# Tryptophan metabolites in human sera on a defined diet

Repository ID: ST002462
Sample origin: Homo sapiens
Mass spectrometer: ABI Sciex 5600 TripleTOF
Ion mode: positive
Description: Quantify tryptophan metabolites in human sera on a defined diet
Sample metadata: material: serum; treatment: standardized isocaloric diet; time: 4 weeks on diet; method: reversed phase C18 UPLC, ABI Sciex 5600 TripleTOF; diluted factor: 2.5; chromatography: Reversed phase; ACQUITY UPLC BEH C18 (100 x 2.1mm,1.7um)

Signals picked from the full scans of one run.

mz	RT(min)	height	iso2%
125.997	19.17	1.7e2	-
90.515	19.17	1.3e2	-
275.195	19.17	1.2e2	-
368.234	19.17	1.1e2	-
369.234	19.21	1.2e2	-
235.196	19.21	1.2e2	-
395.381	19.21	1.1e2	-
378.797	19.21	8.0e1	-
297.205	19.21	6.5e1	-
207.159	19.21	5.1e1	-
140.082	19.24	1.8e2	-
137.978	19.28	8.9e1	-
61.011	19.32	2.0e2	-
97.962	19.32	1.3e2	-
108.971	19.32	1.2e2	-
393.347	19.32	1.1e2	-
135.057	19.32	3.5e1	-
182.981	19.36	1.2e2	-
193.144	19.36	9.3e1	-
144.997	19.36	7.6e1	-
181.106	19.36	5.9e1	-
199.189	19.36	5.5e1	-
251.195	19.36	4.4e1	-
145.049	19.40	1.2e2	-
121.036	19.40	6.2e1	-
128.031	19.40	5.4e1	-
158.168	19.40	4.8e1	-
107.094	19.40	4.7e1	-
279.125	19.44	1.7e2	-
194.139	19.44	1.2e2	-
162.068	19.44	1.1e2	-
209.960	19.44	9.5e1	-
141.003	19.44	8.3e1	-
182.005	19.44	7.3e1	-
138.068	19.44	7.1e1	-
184.979	19.44	6.1e1	-
151.129	19.44	5.8e1	-
88.021	19.44	5.6e1	-
104.017	19.47	4.7e2	-
132.016	19.47	3.0e2	-
167.099	19.51	1.4e2	-
145.050	19.51	1.3e2	-
144.115	19.51	6.3e1	-
141.996	19.51	5.6e1	-
191.126	19.51	4.9e1	-
133.042	19.51	4.2e1	-
253.208	19.59	7.7e1	-
183.122	19.59	7.3e1	-
131.963	19.63	5.5e1	-
253.937	19.67	1.5e2	-
138.000	19.67	1.1e2	-
119.039	19.67	6.2e1	-
166.974	19.67	5.1e1	-
149.970	19.67	4.3e1	-
148.946	19.70	1.7e2	-
176.994	19.70	4.9e1	-
210.964	19.70	4.7e1	-
126.982	19.74	2.7e2	-
155.099	19.74	1.4e2	-
138.979	19.74	9.0e1	-
279.127	19.78	1.4e2	-
285.859	19.78	5.0e1	-
201.033	19.78	4.5e1	-
197.929	19.82	4.1e1	-
217.027	19.82	3.7e1	-
